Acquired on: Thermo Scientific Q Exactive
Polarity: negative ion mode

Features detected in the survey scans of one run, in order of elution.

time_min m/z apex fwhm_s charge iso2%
17.38 135.045 9.4e4 15 - -
17.38 194.820 3.2e4 9 - -
17.40 141.070 1.0e5 6 - -
17.40 95.010 8.3e4 6 - -
17.41 76.970 2.9e5 15 - -
17.43 194.818 5.0e4 5 - -
17.45 194.992 5.5e4 5 - -
17.46 315.927 3.5e4 54 - -
17.47 240.871 3.3e4 29 - -
17.48 120.035 2.4e5 2 - -
17.48 141.071 9.4e4 4 - -
17.49 196.904 8.6e4 29 - -
17.49 92.034 6.5e4 2 - -
17.50 192.911 2.8e5 101 - -
17.50 330.902 7.0e4 74 - -
17.51 236.953 3.5e5 98 - -
17.51 348.912 5.0e4 75 - -
17.51 247.990 4.1e4 69 - -
17.51 115.921 3.9e4 26 - -
17.51 350.861 3.2e4 20 - -
17.52 273.883 8.4e4 62 - -
17.53 140.964 9.9e4 7 - -
17.53 94.951 8.5e4 7 - -
17.53 120.987 3.1e4 10 - -
17.54 154.940 9.5e4 16 - -
17.55 252.924 3.3e5 134 - -
17.56 196.903 1.3e5 29 - -
17.57 196.910 7.7e4 27 - -
17.58 95.976 1.8e5 136 - -
17.58 97.000 6.5e4 12 - -
17.58 177.903 3.3e4 30 - -
17.59 234.914 2.3e5 134 - -
17.59 312.891 6.2e4 77 - -
17.59 194.819 4.6e4 15 - -
17.60 140.963 9.4e4 2 - -
17.60 154.939 9.0e4 2 - -
17.61 141.070 8.4e4 4 - -
17.63 313.931 3.4e5 63 1 -
17.63 141.070 9.2e4 10 - -
17.63 155.064 9.2e4 4 - -
17.63 95.010 8.0e4 8 - -
17.63 300.870 3.8e4 93 - -
17.63 121.072 3.2e4 45 - -
17.64 140.964 9.5e4 7 - -
17.64 94.951 8.6e4 8 - -
17.64 96.939 5.6e4 13 - -
17.66 278.000 1.6e5 79 - -
17.66 237.950 1.6e5 77 - -
17.67 237.958 4.5e4 78 - -
17.68 232.925 1.0e5 80 - -
17.69 76.970 3.3e5 12 - -
17.72 111.020 3.4e5 3 - -
17.72 155.063 1.1e5 6 1 -
17.72 92.034 7.3e4 2 - -
17.72 269.212 7.2e4 4 - -
17.72 77.015 4.7e4 3 - -
17.72 144.067 3.9e4 3 - -
17.72 121.073 3.7e4 7 - -
17.73 124.052 1.2e5 6 - -
17.73 271.228 4.6e4 4 - -
17.73 164.072 4.5e4 4 - -
17.74 120.987 3.8e4 19 - -
17.76 140.963 8.7e4 4 - -
17.78 155.064 1.1e5 7 - -
17.78 95.010 1.0e5 6 - -
17.78 141.071 8.0e4 9 - -
17.78 213.964 7.3e4 141 - -
17.78 233.979 4.1e4 76 - -
17.82 157.976 4.5e4 156 - -
17.83 154.939 1.0e5 11 - -
17.84 166.984 1.5e5 164 - -
17.84 337.898 4.9e4 31 - -
17.86 157.006 1.3e5 48 - -
17.87 357.938 3.2e4 27 - -
17.88 336.898 2.3e5 26 - -
17.88 459.327 2.1e5 7 1 -
17.88 155.063 1.2e5 11 - -
17.88 95.010 1.0e5 9 - -
17.88 519.348 8.2e4 7 1 -
17.88 339.927 5.1e4 62 - -
17.89 208.935 2.7e5 70 - -
17.89 210.932 1.1e5 69 - -
17.89 522.322 7.6e4 8 1 -
17.89 156.944 6.4e4 74 - -
17.89 335.902 6.2e4 26 - -
17.89 300.968 5.5e4 25 - -
17.89 174.962 4.3e4 58 - -
17.90 156.005 2.2e5 198 - -
17.92 136.991 2.3e5 204 - -
17.92 174.955 1.8e5 80 - -
17.92 155.947 9.8e4 71 - -
17.92 200.023 3.6e4 77 - -
17.95 98.025 2.3e5 2 - -
17.95 117.056 2.3e5 2 - -
17.95 124.052 1.5e5 2 - -
17.95 116.035 1.3e5 2 - -
17.95 92.034 1.1e5 2 - -
17.95 90.028 8.0e4 2 - -
17.95 100.004 7.7e4 2 - -
17.95 130.051 7.1e4 3 - -
17.95 130.957 7.0e4 15 - -
17.95 118.051 5.9e4 5 - -
17.95 144.067 5.2e4 3 - -
17.95 88.997 3.6e4 4 - -
17.95 83.001 3.5e4 5 - -
17.95 98.967 3.2e4 5 - -
17.98 157.006 1.2e5 69 - -
17.99 173.957 2.6e5 77 - -
18.01 196.994 1.7e5 58 - -
18.01 380.905 7.1e4 79 1 -
18.03 95.011 9.4e4 4 - -
18.03 155.064 9.3e4 4 - -
18.03 141.071 6.1e4 4 - -
18.05 94.951 1.1e5 3 - -
18.05 154.940 1.1e5 3 - -
18.06 95.010 1.0e5 11 - -
18.07 165.041 3.1e4 3 - -
18.08 430.390 2.0e5 15 - -
18.08 140.964 5.8e4 11 - -
18.10 402.359 8.9e4 13 - -
18.11 431.393 5.4e4 16 - -
18.19 141.070 6.6e4 16 - -
18.23 94.951 6.0e4 4 - -
18.32 155.064 8.0e4 4 - -
18.38 379.909 3.8e4 79 - -
18.44 140.964 5.2e4 5 - -
18.49 95.011 7.3e4 8 - -
18.49 83.049 3.7e4 7 - -
18.55 258.975 3.6e4 97 - -
18.59 301.932 5.0e4 95 - -
18.61 83.001 4.0e4 28 - -
18.64 95.010 7.3e4 6 - -
18.64 155.063 7.0e4 6 - -
18.64 141.070 5.1e4 6 - -
18.69 94.951 7.4e4 4 - -
18.69 154.940 7.3e4 5 - -
18.69 140.964 5.3e4 4 - -
18.69 83.001 4.1e4 4 - -
18.73 248.973 3.4e4 68 - -
18.74 302.928 8.8e4 100 1 -
18.74 95.011 6.7e4 6 - -
18.74 155.064 6.7e4 5 - -
18.77 94.951 7.3e4 9 - -
18.77 154.940 6.9e4 9 - -
18.77 140.963 5.5e4 9 - -
18.78 196.011 5.1e4 110 - -
18.81 83.001 4.5e4 9 - -
18.90 95.010 6.7e4 14 - -
18.90 83.049 4.5e4 18 - -
18.93 141.070 5.8e4 14 - -
18.95 94.951 6.3e4 36 - -
19.01 154.940 6.3e4 9 - -
19.07 140.963 6.1e4 8 - -
19.07 83.001 4.6e4 37 - -
19.08 155.063 5.1e4 8 - -
19.14 141.071 4.5e4 6 - -
19.15 154.940 5.7e4 28 - -
19.19 141.071 6.9e4 29 - -
19.19 155.064 6.0e4 31 - -
19.19 95.010 5.9e4 22 - -
19.34 95.011 4.3e4 17 - -
19.45 140.963 7.8e4 30 - -
19.48 83.001 4.2e4 15 - -
19.53 141.070 7.7e4 7 - -
19.53 155.064 5.0e4 31 - -
19.53 83.049 4.5e4 20 - -
19.56 154.941 4.0e4 16 - -
19.69 94.951 3.6e4 16 - -
19.73 140.964 7.8e4 7 - -
19.90 140.964 5.0e4 3 - -
19.91 141.070 8.3e4 17 - -
